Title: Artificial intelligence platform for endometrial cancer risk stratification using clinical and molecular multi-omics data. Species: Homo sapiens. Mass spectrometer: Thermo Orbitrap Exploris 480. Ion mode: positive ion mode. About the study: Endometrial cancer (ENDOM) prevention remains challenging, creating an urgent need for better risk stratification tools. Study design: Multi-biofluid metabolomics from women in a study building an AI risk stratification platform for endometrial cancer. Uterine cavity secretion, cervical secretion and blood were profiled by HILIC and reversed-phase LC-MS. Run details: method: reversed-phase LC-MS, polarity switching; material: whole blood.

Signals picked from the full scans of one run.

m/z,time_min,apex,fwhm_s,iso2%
844.970,1.13,4.4e5,11,-
340.072,1.14,6.1e6,15,-
218.943,1.14,3.7e6,17,-
366.975,1.14,3.3e6,14,10
464.952,1.14,3.0e6,11,13
520.052,1.14,1.1e6,11,-
338.944,1.14,9.4e5,9,-
556.084,1.14,8.4e5,13,-
374.994,1.14,7.5e5,9,-
194.038,1.14,5.9e5,11,-
220.941,1.14,5.9e5,14,-
534.103,1.14,5.4e5,7,-
271.003,1.14,4.9e5,15,-
234.917,1.14,4.8e5,15,-
532.980,1.14,4.3e5,12,-
356.046,1.15,4.4e6,13,-
372.020,1.15,1.2e6,13,-
504.078,1.15,1.1e6,13,-
322.970,1.15,1.0e6,11,-
673.116,1.15,8.0e5,19,-
411.146,1.15,7.3e5,13,-
608.991,1.15,4.9e5,11,-
193.035,1.15,4.8e5,23,-
395.080,1.15,4.8e5,14,-
432.031,1.15,4.7e5,11,-
208.014,1.16,2.7e6,12,-
258.069,1.16,1.1e6,11,-
602.055,1.16,1.1e6,11,-
154.084,1.16,9.9e5,10,-
187.999,1.16,9.4e5,16,-
274.043,1.16,7.4e5,12,-
427.119,1.16,5.1e5,10,-
79.018,1.17,6.0e6,9,-
230.070,1.17,5.8e5,15,-
128.953,1.19,2.2e6,5,-
235.057,1.19,1.0e6,20,-
160.901,1.19,9.7e5,5,-
308.933,1.19,8.8e5,5,-
292.960,1.19,8.3e5,7,-
571.035,1.19,6.5e5,10,-
